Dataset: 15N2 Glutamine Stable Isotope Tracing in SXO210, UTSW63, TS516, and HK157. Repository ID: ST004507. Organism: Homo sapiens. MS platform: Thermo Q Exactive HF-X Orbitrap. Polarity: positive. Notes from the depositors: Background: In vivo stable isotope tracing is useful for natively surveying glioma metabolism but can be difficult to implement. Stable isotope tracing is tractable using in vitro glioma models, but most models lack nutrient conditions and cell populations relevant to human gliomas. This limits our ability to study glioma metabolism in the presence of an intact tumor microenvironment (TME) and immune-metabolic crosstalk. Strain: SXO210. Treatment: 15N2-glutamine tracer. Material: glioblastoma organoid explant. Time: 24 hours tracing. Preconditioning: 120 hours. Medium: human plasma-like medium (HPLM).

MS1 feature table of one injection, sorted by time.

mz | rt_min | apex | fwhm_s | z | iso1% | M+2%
131.117 | 6.88 | 1.7e5 | 7 | - | - | -
220.970 | 6.88 | 6.4e4 | 8 | - | - | -
222.004 | 6.90 | 5.1e5 | 41 | - | - | -
154.004 | 6.90 | 3.9e5 | 55 | - | - | -
158.012 | 6.90 | 2.0e5 | 16 | - | - | -
200.022 | 6.90 | 1.6e5 | 35 | - | - | -
86.071 | 6.90 | 1.0e5 | 8 | - | - | -
246.205 | 6.90 | 8.5e4 | 7 | - | - | -
145.985 | 6.90 | 5.3e4 | 19 | - | - | -
222.054 | 6.92 | 7.7e5 | 52 | 1 | 4 | -
79.990 | 6.92 | 5.9e5 | 78 | - | - | -
162.099 | 6.92 | 5.3e5 | 10 | - | - | -
97.076 | 6.92 | 4.9e5 | 27 | - | - | -
120.102 | 6.92 | 4.8e5 | 9 | - | - | -
206.077 | 6.92 | 1.8e5 | 23 | - | - | -
109.076 | 6.92 | 1.5e5 | 14 | - | - | -
247.003 | 6.92 | 1.1e5 | 5 | - | - | -
111.039 | 6.92 | 8.7e4 | 3 | - | - | -
97.991 | 6.92 | 7.0e4 | 5 | - | - | -
160.901 | 6.94 | 1.0e6 | 15 | - | - | -
262.980 | 6.94 | 5.8e5 | 14 | - | - | -
199.038 | 6.94 | 4.5e5 | 44 | - | - | -
278.954 | 6.94 | 2.7e5 | 28 | - | - | -
105.042 | 6.94 | 2.5e5 | 7 | - | - | -
200.996 | 6.94 | 1.8e5 | 15 | - | - | -
184.919 | 6.94 | 1.7e5 | 63 | - | - | -
97.039 | 6.94 | 1.7e5 | 42 | - | - | -
318.946 | 6.94 | 1.6e5 | 13 | - | - | -
241.049 | 6.94 | 1.4e5 | 37 | - | - | -
167.048 | 6.94 | 1.3e5 | 39 | - | - | -
163.109 | 6.96 | 4.1e5 | 10 | - | - | -
162.657 | 6.96 | 2.4e5 | 12 | - | - | -
328.159 | 6.96 | 2.1e5 | 12 | - | - | -
250.890 | 6.96 | 2.0e5 | 10 | - | - | -
161.570 | 6.96 | 2.0e5 | 8 | - | - | -
98.975 | 6.96 | 7.0e4 | 8 | - | - | -
102.091 | 6.98 | 9.9e5 | 10 | - | - | -
103.039 | 6.98 | 6.7e5 | 8 | - | - | -
163.109 | 6.98 | 5.2e5 | 8 | - | - | -
225.210 | 6.98 | 4.8e5 | 13 | - | - | -
184.094 | 6.98 | 1.8e5 | 5 | - | - | -
195.031 | 6.98 | 1.3e5 | 44 | - | - | -
139.017 | 6.98 | 1.2e5 | 10 | - | - | -
183.061 | 6.98 | 1.0e5 | 15 | - | - | -
77.804 | 6.98 | 1.0e5 | 16 | - | - | -
322.076 | 6.98 | 8.4e4 | 36 | - | - | -
371.100 | 7.00 | 5.4e5 | 259 | 1 | 36 | -
199.001 | 7.00 | 3.8e5 | 57 | - | - | -
447.115 | 7.00 | 2.8e5 | 9 | - | - | -
94.929 | 7.00 | 2.7e5 | 73 | - | - | -
225.208 | 7.00 | 2.3e5 | 17 | - | - | -
300.469 | 7.00 | 1.6e5 | 16 | - | - | -
130.108 | 7.00 | 1.6e5 | 15 | - | - | -
266.864 | 7.00 | 1.6e5 | 22 | - | - | -
165.965 | 7.00 | 1.2e5 | 9 | - | - | -
465.144 | 7.00 | 1.0e5 | 8 | - | - | -
207.123 | 7.00 | 9.6e4 | 13 | - | - | -
77.849 | 7.00 | 8.6e4 | 23 | - | - | -
404.175 | 7.00 | 7.6e4 | 20 | - | - | -
546.397 | 7.00 | 7.1e4 | 21 | - | - | -
148.113 | 7.02 | 1.2e6 | 14 | - | - | -
162.103 | 7.02 | 5.3e5 | 7 | - | - | -
162.120 | 7.02 | 4.9e5 | 6 | - | - | -
225.212 | 7.02 | 3.9e5 | 18 | - | - | -
260.905 | 7.02 | 1.8e5 | 21 | - | - | -
85.028 | 7.02 | 1.5e5 | 9 | - | - | -
165.054 | 7.02 | 1.2e5 | 7 | - | - | -
244.931 | 7.02 | 1.2e5 | 15 | - | - | -
102.055 | 7.02 | 1.1e5 | 23 | - | - | -
77.860 | 7.02 | 7.4e4 | 9 | - | - | -
105.104 | 7.04 | 4.6e5 | 5 | - | - | -
123.055 | 7.04 | 1.7e5 | 18 | - | - | -
146.925 | 7.04 | 1.2e5 | 9 | - | - | -
136.075 | 7.06 | 1.9e5 | 9 | - | - | -
121.039 | 7.06 | 1.8e5 | 6 | - | - | -
103.827 | 7.06 | 1.7e5 | 9 | - | - | -
502.371 | 7.06 | 1.2e5 | 15 | - | - | -
262.110 | 7.06 | 1.1e5 | 30 | - | - | -
182.080 | 7.08 | 6.9e5 | 9 | - | - | -
105.104 | 7.08 | 4.3e5 | 6 | - | - | -
195.122 | 7.08 | 1.0e5 | 20 | - | - | -
80.320 | 7.08 | 7.0e4 | 10 | - | - | -
147.117 | 7.09 | 2.4e5 | 13 | - | - | -
104.992 | 7.09 | 2.4e5 | 20 | - | - | -
101.071 | 7.09 | 1.9e5 | 20 | - | - | -
111.055 | 7.09 | 1.8e5 | 6 | - | - | -
176.875 | 7.09 | 1.4e5 | 12 | - | - | -
168.945 | 7.09 | 9.8e4 | 9 | - | - | -
118.064 | 7.09 | 8.0e4 | 12 | - | - | -
104.387 | 7.11 | 1.7e5 | 17 | - | - | -
172.152 | 7.13 | 1.1e5 | 12 | - | - | -
215.175 | 7.13 | 1.0e5 | 8 | - | - | -
145.985 | 7.13 | 6.6e4 | 16 | - | - | -
166.097 | 7.15 | 1.4e5 | 35 | - | - | -
209.041 | 7.15 | 8.2e4 | 8 | - | - | -
149.128 | 7.17 | 3.0e5 | 12 | - | - | -
103.828 | 7.17 | 1.5e5 | 8 | - | - | -
122.070 | 7.17 | 1.4e5 | 9 | - | - | -
122.075 | 7.17 | 1.2e5 | 15 | - | - | -
179.063 | 7.17 | 7.9e4 | 14 | - | - | -
225.042 | 7.17 | 7.2e4 | 29 | - | - | -
105.104 | 7.19 | 3.9e5 | 9 | - | - | -
295.102 | 7.19 | 2.7e5 | 58 | - | - | -
235.912 | 7.19 | 1.3e5 | 24 | - | - | -
373.096 | 7.19 | 1.2e5 | 6 | - | - | -
122.087 | 7.19 | 8.9e4 | 20 | - | - | -
207.123 | 7.19 | 8.0e4 | 13 | - | - | -
103.236 | 7.19 | 5.5e4 | 5 | - | - | -
197.000 | 7.21 | 1.3e5 | 9 | - | - | -
95.085 | 7.21 | 8.3e4 | 9 | - | - | -
448.115 | 7.21 | 7.1e4 | 17 | - | - | -
157.133 | 7.21 | 7.0e4 | 12 | - | - | -
321.913 | 7.21 | 5.2e4 | 10 | - | - | -
146.117 | 7.23 | 6.3e4 | 21 | - | - | -
194.102 | 7.25 | 5.8e5 | 21 | - | - | -
333.168 | 7.25 | 2.0e5 | 16 | - | - | -
127.050 | 7.25 | 1.3e5 | 9 | - | - | -
337.887 | 7.25 | 6.1e4 | 9 | - | - | -
117.066 | 7.27 | 1.1e5 | 8 | - | - | -
213.123 | 7.27 | 9.2e4 | 10 | - | - | -
186.034 | 7.27 | 8.7e4 | 16 | - | - | -
98.071 | 7.27 | 5.6e4 | 20 | - | - | -
104.109 | 7.29 | 1.1e6 | 7 | - | - | -
86.060 | 7.29 | 2.3e5 | 30 | - | - | -
338.883 | 7.29 | 2.0e5 | 28 | - | - | -
148.096 | 7.29 | 1.1e5 | 17 | - | - | -
202.179 | 7.29 | 7.1e4 | 12 | - | - | -
160.096 | 7.29 | 6.6e4 | 8 | - | - | -
110.060 | 7.29 | 6.5e4 | 9 | - | - | -
104.105 | 7.31 | 6.3e5 | 7 | - | - | -
165.113 | 7.31 | 6.6e4 | 14 | - | - | -
546.398 | 7.31 | 6.3e4 | 21 | - | - | -
154.044 | 7.31 | 5.5e4 | 16 | - | - | -
284.133 | 7.32 | 1.8e5 | 16 | - | - | -
146.980 | 7.34 | 6.7e5 | 29 | - | - | -
177.159 | 7.34 | 7.0e4 | 13 | - | - | -
224.128 | 7.34 | 6.9e4 | 14 | - | - | -
290.267 | 7.34 | 6.7e4 | 22 | - | - | -
210.133 | 7.34 | 6.4e4 | 18 | - | - | -
101.059 | 7.34 | 4.7e4 | 13 | - | - | -
355.068 | 7.36 | 1.4e5 | 35 | 1 | 26 | -
404.175 | 7.36 | 8.6e4 | 12 | - | - | -
278.902 | 7.36 | 6.7e4 | 8 | - | - | -
266.122 | 7.36 | 4.3e4 | 10 | - | - | -
233.914 | 7.38 | 1.3e5 | 14 | - | - | -
89.079 | 7.38 | 7.7e4 | 25 | - | - | -
262.128 | 7.38 | 4.8e4 | 9 | - | - | -
84.081 | 7.38 | 4.8e4 | 18 | - | - | -
92.070 | 7.38 | 4.8e4 | 13 | - | - | -
294.876 | 7.38 | 4.4e4 | 8 | - | - | -
123.087 | 7.38 | 4.3e4 | 7 | - | - | -
698.254 | 7.38 | 4.2e4 | 10 | - | - | -
281.050 | 7.38 | 4.2e4 | 12 | - | - | -
111.039 | 7.38 | 3.9e4 | 10 | - | - | -
126.074 | 7.38 | 3.6e4 | 13 | - | - | -
200.164 | 7.38 | 3.3e4 | 14 | - | - | -
171.112 | 7.40 | 8.1e5 | 13 | - | - | -
122.078 | 7.40 | 3.3e5 | 12 | - | - | -
166.053 | 7.40 | 3.2e5 | 8 | - | - | -
113.034 | 7.40 | 1.4e5 | 12 | - | - | -
84.044 | 7.40 | 9.0e4 | 27 | - | - | -
465.141 | 7.40 | 8.3e4 | 13 | - | - | -
172.133 | 7.40 | 7.0e4 | 15 | - | - | -
245.113 | 7.40 | 6.4e4 | 13 | - | - | -
253.146 | 7.40 | 4.9e4 | 8 | - | - | -
224.062 | 7.40 | 3.8e4 | 13 | - | - | -
120.102 | 7.40 | 3.7e4 | 14 | - | - | -
266.172 | 7.40 | 3.5e4 | 12 | - | - | -
73.028 | 7.40 | 3.4e4 | 12 | - | - | -
385.127 | 7.42 | 3.2e5 | 9 | - | - | -
166.107 | 7.42 | 2.5e5 | 24 | - | - | -
176.091 | 7.42 | 1.0e5 | 9 | - | - | -
129.065 | 7.42 | 8.9e4 | 14 | - | - | -
175.089 | 7.42 | 8.4e4 | 13 | - | - | -
140.118 | 7.42 | 6.1e4 | 8 | - | - | -
200.127 | 7.42 | 5.7e4 | 8 | - | - | -
150.026 | 7.42 | 5.5e4 | 7 | - | - | -
212.038 | 7.42 | 4.9e4 | 13 | - | - | -
118.110 | 7.42 | 4.6e4 | 9 | - | - | -
98.060 | 7.42 | 3.6e4 | 8 | - | - | -
231.023 | 7.44 | 7.2e4 | 9 | - | - | -
222.084 | 7.44 | 5.3e4 | 10 | - | - | -
185.128 | 7.44 | 5.3e4 | 8 | - | - | -
228.231 | 7.44 | 4.7e4 | 13 | - | - | -
420.317 | 7.44 | 4.0e4 | 6 | - | - | -
212.151 | 7.44 | 3.9e4 | 10 | - | - | -
252.143 | 7.46 | 3.8e5 | 12 | - | - | -
175.107 | 7.46 | 1.5e5 | 9 | - | - | -
152.047 | 7.46 | 1.3e5 | 13 | - | - | -
74.097 | 7.46 | 8.9e4 | 8 | - | - | -
146.081 | 7.46 | 8.6e4 | 20 | - | - | -
81.070 | 7.46 | 8.5e4 | 9 | - | - | -
125.107 | 7.46 | 8.2e4 | 24 | - | - | -
202.038 | 7.46 | 6.8e4 | 5 | - | - | -
200.058 | 7.46 | 6.0e4 | 18 | - | - | -
174.087 | 7.46 | 5.8e4 | 9 | - | - | -
224.112 | 7.46 | 3.5e4 | 5 | - | - | -
344.227 | 7.46 | 3.1e4 | 9 | - | - | -
125.071 | 7.48 | 5.0e5 | 38 | - | - | -
279.092 | 7.48 | 9.2e4 | 14 | - | - | -
212.101 | 7.48 | 7.9e4 | 15 | - | - | -
172.115 | 7.48 | 7.7e4 | 9 | - | - | -
139.086 | 7.48 | 4.8e4 | 14 | - | - | -
299.060 | 7.48 | 3.7e4 | 7 | - | - | -
388.252 | 7.48 | 3.3e4 | 6 | - | - | -
136.061 | 7.50 | 1.8e5 | 18 | - | - | -
247.139 | 7.50 | 1.2e5 | 8 | - | - | -
159.076 | 7.50 | 6.6e4 | 15 | - | - | -
114.055 | 7.50 | 5.4e4 | 9 | - | - | -
226.179 | 7.52 | 1.3e5 | 32 | - | - | -
143.081 | 7.52 | 5.7e4 | 8 | - | - | -
228.089 | 7.52 | 5.3e4 | 14 | - | - | -
444.893 | 7.52 | 4.4e4 | 14 | - | - | -
162.112 | 7.54 | 1.1e6 | 5 | - | - | -
228.195 | 7.54 | 1.6e5 | 42 | - | - | -
304.898 | 7.54 | 9.2e4 | 29 | - | - | -
210.997 | 7.54 | 8.0e4 | 6 | - | - | -
314.146 | 7.54 | 3.9e4 | 15 | - | - | -
124.087 | 7.56 | 7.0e5 | 37 | - | - | -
111.055 | 7.56 | 1.9e5 | 20 | - | - | -
318.153 | 7.56 | 1.6e5 | 5 | - | - | -
87.044 | 7.56 | 1.2e5 | 5 | - | - | -
161.091 | 7.58 | 2.6e5 | 6 | - | - | -
430.087 | 7.58 | 1.8e5 | 9 | - | - | -
76.039 | 7.58 | 1.2e5 | 18 | - | - | -
313.142 | 7.59 | 1.7e5 | 20 | - | - | -
221.083 | 7.61 | 4.3e5 | 18 | - | - | -
276.143 | 7.61 | 3.8e5 | 7 | - | - | -
385.151 | 7.61 | 2.3e5 | 7 | - | - | -
429.087 | 7.63 | 4.6e5 | 22 | - | - | -
403.179 | 7.63 | 2.1e5 | 8 | - | - | -
311.132 | 7.63 | 1.7e5 | 13 | - | - | -
225.209 | 7.65 | 1.1e6 | 14 | - | - | -
262.128 | 7.65 | 5.1e5 | 8 | - | - | -
170.032 | 7.65 | 5.0e5 | 9 | - | - | -
343.163 | 7.65 | 4.4e5 | 11 | - | - | -
446.118 | 7.65 | 4.3e5 | 126 | - | - | -
133.338 | 7.65 | 3.8e5 | 11 | - | - | -
192.014 | 7.65 | 2.2e5 | 8 | - | - | -
463.145 | 7.67 | 5.2e5 | 69 | - | - | -
115.050 | 7.67 | 4.1e5 | 9 | - | - | -
296.065 | 7.67 | 4.0e5 | 9 | - | - | -
210.053 | 7.67 | 4.0e5 | 14 | - | - | -
131.660 | 7.67 | 3.0e5 | 8 | - | - | -
72.056 | 7.67 | 2.5e5 | 11 | - | - | -
87.055 | 7.67 | 2.4e5 | 16 | - | - | -
154.058 | 7.69 | 1.0e6 | 10 | - | - | -
225.211 | 7.69 | 9.5e5 | 10 | - | - | -
280.091 | 7.69 | 8.7e5 | 9 | - | - | -
87.079 | 7.69 | 3.1e5 | 9 | - | - | -
113.071 | 7.69 | 1.9e5 | 17 | - | - | -
77.861 | 7.69 | 1.7e5 | 15 | - | - | -
77.805 | 7.69 | 1.6e5 | 17 | - | - | -
131.678 | 7.71 | 7.7e5 | 8 | - | - | -
132.477 | 7.71 | 7.3e5 | 9 | - | - | -
130.833 | 7.71 | 3.8e5 | 10 | - | - | -
384.065 | 7.71 | 2.8e5 | 8 | - | - | -
300.470 | 7.71 | 2.7e5 | 14 | - | - | -
114.073 | 7.71 | 2.0e5 | 9 | - | - | -
91.058 | 7.73 | 4.6e5 | 10 | - | - | -
402.178 | 7.75 | 5.2e5 | 54 | - | - | -
464.141 | 7.75 | 3.0e5 | 21 | - | - | -
129.066 | 7.77 | 7.9e5 | 9 | - | - | -
132.061 | 7.77 | 3.6e5 | 14 | - | - | -
132.101 | 7.77 | 3.0e5 | 10 | - | - | -
385.152 | 7.77 | 2.3e5 | 35 | - | - | -
136.062 | 7.77 | 1.7e5 | 7 | - | - | -
112.087 | 7.78 | 1.0e6 | 11 | - | - | -
223.063 | 7.78 | 2.9e5 | 26 | - | - | -
213.097 | 7.80 | 1.1e6 | 11 | - | - | -
118.122 | 7.80 | 1.1e6 | 11 | - | - | -
102.055 | 7.80 | 6.8e5 | 9 | - | - | -
362.082 | 7.80 | 6.5e5 | 5 | - | - | -
112.895 | 7.80 | 5.6e5 | 5 | - | - | -
74.060 | 7.80 | 5.1e5 | 5 | - | - | -
180.086 | 7.80 | 4.2e5 | 3 | - | - | -
148.003 | 7.80 | 3.4e5 | 10 | - | - | -
336.086 | 7.80 | 3.1e5 | 16 | - | - | -
131.081 | 7.80 | 3.0e5 | 3 | - | - | -
82.945 | 7.80 | 2.5e5 | 3 | - | - | -
369.121 | 7.80 | 2.5e5 | 29 | - | - | -
194.102 | 7.80 | 2.0e5 | 6 | - | - | -
100.112 | 7.80 | 1.8e5 | 16 | - | - | -
198.010 | 7.82 | 2.5e5 | 15 | - | - | -
187.126 | 7.82 | 2.0e5 | 18 | - | - | -
179.040 | 7.84 | 2.2e5 | 7 | - | - | -
873.073 | 7.84 | 1.9e5 | 5 | - | - | -
342.043 | 7.84 | 1.3e5 | 7 | - | - | -
721.051 | 7.84 | 1.1e5 | 7 | - | - | -
144.065 | 7.84 | 8.7e4 | 6 | - | - | -
200.007 | 7.84 | 6.9e4 | 6 | - | - | -
717.058 | 7.86 | 1.2e6 | 8 | - | - | -
709.070 | 7.86 | 1.1e6 | 8 | - | - | -
719.055 | 7.86 | 5.3e5 | 8 | - | - | -
340.046 | 7.86 | 2.7e5 | 7 | - | - | -
707.072 | 7.86 | 2.6e5 | 8 | - | - | -
177.043 | 7.86 | 2.5e5 | 5 | - | - | -
285.046 | 7.86 | 1.8e5 | 6 | - | - | -
872.072 | 7.86 | 1.7e5 | 7 | - | - | -
157.097 | 7.86 | 1.4e5 | 15 | - | - | -
287.042 | 7.86 | 1.2e5 | 5 | - | - | -
283.049 | 7.86 | 1.1e5 | 7 | - | - | -
373.097 | 7.86 | 9.6e4 | 7 | - | - | -
106.076 | 7.88 | 3.4e5 | 10 | - | - | -
106.045 | 7.88 | 1.4e5 | 5 | - | - | -
446.051 | 7.88 | 1.3e5 | 6 | - | - | -
92.016 | 7.88 | 1.1e5 | 7 | - | - | -
106.079 | 7.90 | 6.8e5 | 10 | - | - | -
112.023 | 7.90 | 1.8e5 | 7 | - | - | -
106.073 | 7.90 | 1.7e5 | 13 | - | - | -
720.016 | 7.90 | 1.2e5 | 8 | - | - | -
551.058 | 7.90 | 8.1e4 | 6 | - | - | -
107.091 | 7.92 | 1.7e5 | 6 | - | - | -
137.045 | 7.92 | 1.7e5 | 17 | - | - | -
127.050 | 7.92 | 1.6e5 | 10 | - | - | -
167.033 | 7.94 | 6.0e5 | 6 | - | - | -
190.049 | 7.94 | 3.7e5 | 5 | - | - | -
290.133 | 7.94 | 3.7e5 | 7 | - | - | -
310.112 | 7.94 | 3.0e5 | 5 | - | - | -
169.985 | 7.94 | 2.7e5 | 9 | - | - | -
274.091 | 7.94 | 2.2e5 | 5 | - | - | -
306.046 | 7.94 | 2.1e5 | 9 | - | - | -
82.945 | 7.94 | 2.0e5 | 10 | - | - | -
104.016 | 7.94 | 1.9e5 | 11 | - | - | -
132.105 | 7.94 | 1.3e5 | 7 | - | - | -
100.039 | 7.94 | 7.8e4 | 13 | - | - | -
171.076 | 7.96 | 1.1e6 | 10 | 1 | 15 | -
101.071 | 7.96 | 1.0e6 | 11 | - | - | -
130.053 | 7.96 | 9.8e5 | 7 | - | - | -
146.092 | 7.96 | 8.0e5 | 8 | - | - | -
102.055 | 7.96 | 6.2e5 | 9 | - | - | -
130.022 | 7.96 | 5.9e5 | 6 | - | - | -
313.982 | 7.96 | 5.7e5 | 5 | - | - | -
125.071 | 7.96 | 4.5e5 | 17 | - | - | -
80.049 | 7.96 | 4.2e5 | 10 | - | - | -
381.078 | 7.96 | 3.7e5 | 6 | - | - | -
112.895 | 7.96 | 3.4e5 | 9 | - | - | -
130.054 | 7.96 | 2.9e5 | 6 | - | - | -
70.066 | 7.96 | 2.8e5 | 10 | - | - | -
162.112 | 7.96 | 2.0e5 | 8 | - | - | -
166.097 | 7.96 | 1.9e5 | 11 | - | - | -
311.133 | 7.96 | 1.7e5 | 13 | - | - | -
128.070 | 7.96 | 1.5e5 | 9 | - | - | -
105.190 | 7.96 | 1.4e5 | 11 | - | - | -
130.038 | 7.96 | 1.4e5 | 9 | - | - | -
172.152 | 7.96 | 1.3e5 | 32 | - | - | -
310.200 | 7.96 | 1.1e5 | 9 | - | - | -
159.076 | 7.96 | 1.0e5 | 6 | - | - | -
365.104 | 7.97 | 7.7e5 | 7 | - | - | -
169.058 | 7.97 | 6.7e5 | 9 | - | - | -
80.948 | 7.97 | 6.0e5 | 10 | - | - | -
96.922 | 7.97 | 5.4e5 | 10 | - | - | -
185.032 | 7.97 | 4.9e5 | 5 | - | - | -
148.073 | 7.97 | 4.8e5 | 5 | - | - | -
317.173 | 7.97 | 3.5e5 | 6 | - | - | -
360.149 | 7.97 | 3.3e5 | 10 | - | - | -
334.911 | 7.97 | 2.4e5 | 3 | - | - | -
98.919 | 7.97 | 2.2e5 | 8 | - | - | -
105.799 | 7.97 | 1.4e5 | 15 | - | - | -
114.073 | 7.97 | 1.4e5 | 17 | - | - | -
82.065 | 7.97 | 1.4e5 | 11 | - | - | -
114.055 | 7.97 | 1.3e5 | 13 | - | - | -
465.142 | 7.97 | 7.5e4 | 18 | - | - | -
191.040 | 7.99 | 5.1e5 | 7 | - | - | -
107.083 | 7.99 | 4.9e5 | 9 | - | - | -
97.076 | 7.99 | 1.4e5 | 17 | - | - | -
300.469 | 7.99 | 1.1e5 | 16 | - | - | -
126.055 | 7.99 | 9.9e4 | 18 | - | - | -
159.113 | 7.99 | 9.8e4 | 8 | - | - | -
105.786 | 7.99 | 9.0e4 | 11 | - | - | -
195.122 | 7.99 | 8.4e4 | 16 | - | - | -
147.072 | 8.01 | 7.2e5 | 5 | - | - | -
147.044 | 8.01 | 5.6e5 | 7 | - | - | -
147.067 | 8.01 | 3.4e5 | 6 | - | - | -
325.051 | 8.01 | 3.2e5 | 11 | - | - | -
147.087 | 8.01 | 3.0e5 | 6 | - | - | -
290.122 | 8.01 | 2.7e5 | 7 | - | - | -
187.071 | 8.01 | 2.0e5 | 8 | - | - | -
147.063 | 8.01 | 2.0e5 | 8 | - | - | -
84.059 | 8.01 | 1.3e5 | 8 | - | - | -
85.028 | 8.03 | 1.6e5 | 10 | - | - | -
139.050 | 8.03 | 1.3e5 | 6 | - | - | -
72.044 | 8.03 | 8.3e4 | 35 | - | - | -
97.039 | 8.05 | 1.2e5 | 22 | - | - | -
170.117 | 8.05 | 7.3e4 | 8 | - | - | -
156.076 | 8.07 | 2.7e5 | 5 | - | - | -
130.023 | 8.07 | 1.4e5 | 8 | - | - | -
370.294 | 8.07 | 9.2e4 | 19 | - | - | -
184.063 | 8.09 | 7.2e5 | 13 | - | - | -
158.081 | 8.09 | 8.4e4 | 19 | - | - | -
86.060 | 8.11 | 9.6e5 | 10 | - | - | -
87.044 | 8.11 | 8.0e5 | 7 | - | - | -
124.087 | 8.11 | 5.8e5 | 23 | - | - | -
131.117 | 8.11 | 4.0e5 | 17 | - | - | -
192.998 | 8.11 | 3.3e5 | 9 | - | - | -
119.089 | 8.11 | 2.7e5 | 33 | - | - | -
446.122 | 8.11 | 1.8e5 | 8 | - | - | -
133.032 | 8.11 | 1.0e5 | 11 | - | - | -
354.284 | 8.11 | 9.8e4 | 16 | - | - | -
102.034 | 8.11 | 8.8e4 | 6 | - | - | -
